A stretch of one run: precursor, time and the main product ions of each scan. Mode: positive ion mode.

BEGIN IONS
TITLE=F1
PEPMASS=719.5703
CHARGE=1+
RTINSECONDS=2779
183.9726 100
341.0700 5
483.4714 4
534.4989 6
556.1296 5
635.6317 4
661.5504 9
683.2831 6
701.3521 4
702.5105 25
END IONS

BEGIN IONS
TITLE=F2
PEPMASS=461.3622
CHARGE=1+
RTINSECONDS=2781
85.0736 19
141.0075 45
149.0727 10
160.0284 18
289.2137 100
303.1295 68
304.2679 12
307.2389 33
321.2884 22
417.2812 9
END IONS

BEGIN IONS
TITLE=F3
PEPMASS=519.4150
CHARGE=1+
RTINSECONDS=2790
264.2338 49
357.4248 43
441.1833 45
459.2586 55
461.4551 46
474.8318 45
501.4190 100
502.5427 47
504.4953 66
510.4590 72
END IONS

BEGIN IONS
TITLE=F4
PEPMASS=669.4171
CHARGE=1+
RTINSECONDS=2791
311.1825 55
450.3559 42
451.3534 27
523.5413 50
613.4042 100
614.0324 25
626.5821 30
639.1089 21
652.7260 36
664.2598 43
END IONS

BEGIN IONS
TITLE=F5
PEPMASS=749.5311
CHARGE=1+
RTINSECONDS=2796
184.0745 100
185.0522 14
364.2588 11
385.2545 8
564.6633 17
577.6457 25
651.4780 14
691.3771 11
731.5840 29
732.5432 8
END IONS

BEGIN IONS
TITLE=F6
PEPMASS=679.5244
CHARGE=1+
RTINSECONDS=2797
183.9817 100
185.0535 22
311.3385 8
500.4670 4
607.3879 4
620.4221 4
623.4821 61
661.5803 14
662.5628 26
663.5168 3
END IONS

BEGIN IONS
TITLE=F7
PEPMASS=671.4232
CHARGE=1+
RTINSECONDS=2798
184.1522 16
375.3008 13
499.3613 14
577.8801 9
611.4543 8
612.3221 14
613.4049 40
615.5413 12
617.5739 9
653.5043 100
END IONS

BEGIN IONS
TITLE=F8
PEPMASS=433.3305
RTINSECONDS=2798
211.0443 33
319.0063 15
320.8793 100
321.9384 30
322.9299 96
373.2028 12
376.9695 36
387.4380 15
415.8768 17
417.1371 23
END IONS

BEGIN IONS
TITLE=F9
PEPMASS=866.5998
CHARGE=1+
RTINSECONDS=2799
184.0044 39
258.1170 70
607.5601 39
608.5564 100
653.6252 47
673.4197 93
731.8313 54
838.2018 40
850.0018 56
850.6984 49
END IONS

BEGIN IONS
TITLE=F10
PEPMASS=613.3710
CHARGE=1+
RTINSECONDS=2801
443.1773 2
444.1801 10
445.1829 12
499.2404 5
500.2423 46
501.2452 100
556.3046 5
557.3076 19
END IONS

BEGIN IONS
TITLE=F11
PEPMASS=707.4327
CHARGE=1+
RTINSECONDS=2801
97.0760 81
184.0728 100
185.0766 23
186.0772 15
END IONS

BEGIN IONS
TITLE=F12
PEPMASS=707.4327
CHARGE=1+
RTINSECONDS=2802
184.1075 69
367.2061 36
436.4529 33
491.2689 35
561.6638 27
580.5618 28
609.6337 33
670.8119 23
690.5028 100
691.7515 38
END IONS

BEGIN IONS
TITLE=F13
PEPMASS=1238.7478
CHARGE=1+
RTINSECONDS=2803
738.4324 74
838.5000 51
983.8470 86
1059.8668 46
1121.1416 100
1163.8263 49
1195.0358 61
1204.0590 53
1210.3424 62
1221.0181 91
END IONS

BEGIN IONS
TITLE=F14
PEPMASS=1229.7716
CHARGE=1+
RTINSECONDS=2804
754.8007 29
815.4860 33
864.7152 40
1127.0886 28
1152.7689 68
1170.0756 83
1183.4756 91
1203.0048 29
1212.0309 100
1212.9965 38
END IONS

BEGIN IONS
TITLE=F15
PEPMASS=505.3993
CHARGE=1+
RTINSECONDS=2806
207.0797 20
282.8971 17
363.3493 15
386.3780 18
393.1670 14
450.2478 19
470.3710 15
487.3503 100
488.4371 45
496.6565 41
END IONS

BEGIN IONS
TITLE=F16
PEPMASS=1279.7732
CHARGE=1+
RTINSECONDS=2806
364.1629 19
813.3282 25
952.7021 10
1000.1216 12
1139.7722 17
1234.1058 27
1237.9689 23
1261.3284 18
1262.0331 100
1263.1462 23
END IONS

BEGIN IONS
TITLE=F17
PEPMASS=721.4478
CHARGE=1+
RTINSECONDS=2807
184.0019 100
185.0437 15
363.3674 3
480.4843 3
536.4191 34
662.5012 5
663.7545 15
700.3369 5
703.5925 17
704.4661 5
END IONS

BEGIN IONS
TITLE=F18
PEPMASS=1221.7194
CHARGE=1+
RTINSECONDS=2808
443.2804 9
499.3351 24
555.3904 41
611.3860 100
612.6236 3
978.0796 4
1163.8256 6
1176.9910 4
1203.8419 4
1212.9698 5
END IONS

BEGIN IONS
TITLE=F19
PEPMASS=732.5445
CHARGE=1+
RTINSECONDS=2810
183.9991 100
185.0934 23
186.0617 11
456.3091 3
476.1472 3
605.3564 2
615.2104 4
629.9187 2
673.6539 3
674.4376 3
END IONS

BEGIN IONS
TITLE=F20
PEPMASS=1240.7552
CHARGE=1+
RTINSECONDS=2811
353.9779 52
790.4640 32
848.5992 40
943.9027 31
949.6006 59
950.5106 41
980.6606 85
1000.4786 33
1204.7439 29
1222.8893 100
END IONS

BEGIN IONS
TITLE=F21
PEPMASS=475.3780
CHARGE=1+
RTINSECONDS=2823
141.1799 33
155.1685 48
303.2325 40
321.2788 29
339.3881 88
343.2225 25
419.4273 48
457.3948 100
458.4861 28
459.3593 50
END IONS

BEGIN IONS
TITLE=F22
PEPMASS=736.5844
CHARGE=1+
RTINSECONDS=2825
184.0088 13
464.4490 4
465.3828 3
482.3640 100
483.3570 42
639.5424 17
678.4838 6
718.8921 4
719.6824 6
720.3872 4
END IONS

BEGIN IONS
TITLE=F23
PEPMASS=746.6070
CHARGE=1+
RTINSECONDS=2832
183.9518 100
185.0122 10
563.2706 4
615.4366 4
649.4486 9
687.5188 9
701.7413 6
728.5018 4
729.5725 7
730.5718 4
END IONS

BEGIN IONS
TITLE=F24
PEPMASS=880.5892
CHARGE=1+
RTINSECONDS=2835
286.8844 40
337.3409 17
502.3427 18
793.3231 25
794.5261 32
820.6475 47
821.7020 100
853.6360 35
860.7360 19
862.6885 34
END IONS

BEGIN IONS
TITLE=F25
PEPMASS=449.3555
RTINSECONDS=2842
142.0721 50
143.0669 15
289.0104 28
290.0957 85
291.1559 100
308.2375 18
309.1827 25
389.2899 8
393.1262 19
431.3770 37
END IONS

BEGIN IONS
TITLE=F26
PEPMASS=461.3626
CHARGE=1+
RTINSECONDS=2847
113.1167 5
141.0887 47
149.0522 8
155.1534 41
289.0751 100
303.1692 81
307.1815 16
321.2440 19
443.3997 4
END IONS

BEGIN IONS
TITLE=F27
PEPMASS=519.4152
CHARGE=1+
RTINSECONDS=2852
197.0865 8
459.4348 35
461.3226 34
474.9857 10
476.9559 11
483.4632 20
501.3724 100
502.2193 20
503.1021 17
510.9424 16
END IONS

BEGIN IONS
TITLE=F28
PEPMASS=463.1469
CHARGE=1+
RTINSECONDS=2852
96.1232 6
128.1453 6
149.0446 20
150.0248 7
287.9166 6
341.0152 28
342.0175 55
359.0280 34
360.0282 100
430.0875 29
END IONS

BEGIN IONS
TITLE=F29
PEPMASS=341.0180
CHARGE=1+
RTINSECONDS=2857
91.0574 1
324.9862 34
326.9653 1
341.0175 100
END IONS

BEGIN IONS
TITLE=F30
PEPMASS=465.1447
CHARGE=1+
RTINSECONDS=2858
149.0441 17
151.0392 7
341.0056 7
342.0172 21
343.0166 29
344.0160 63
360.0290 20
361.0251 55
362.0257 100
432.0867 42
END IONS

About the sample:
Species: Homo sapiens
MS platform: LTQ Orbitrap Velos
Study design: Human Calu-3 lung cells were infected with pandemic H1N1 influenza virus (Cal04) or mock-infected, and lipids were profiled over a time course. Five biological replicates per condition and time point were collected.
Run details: material: cultured lung cells, lipid extract; time: 36 h; treatment: pandemic H1N1 influenza virus (Cal04); strain: Calu-3; method: lipidomics LC-MS/MS, positive mode, C18 column, LTQ Orbitrap Velos; extract: MPLEx chloroform/methanol, organic phase (lipids)
Project: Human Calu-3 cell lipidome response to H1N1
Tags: omics, lipidomics, H7N9
Repository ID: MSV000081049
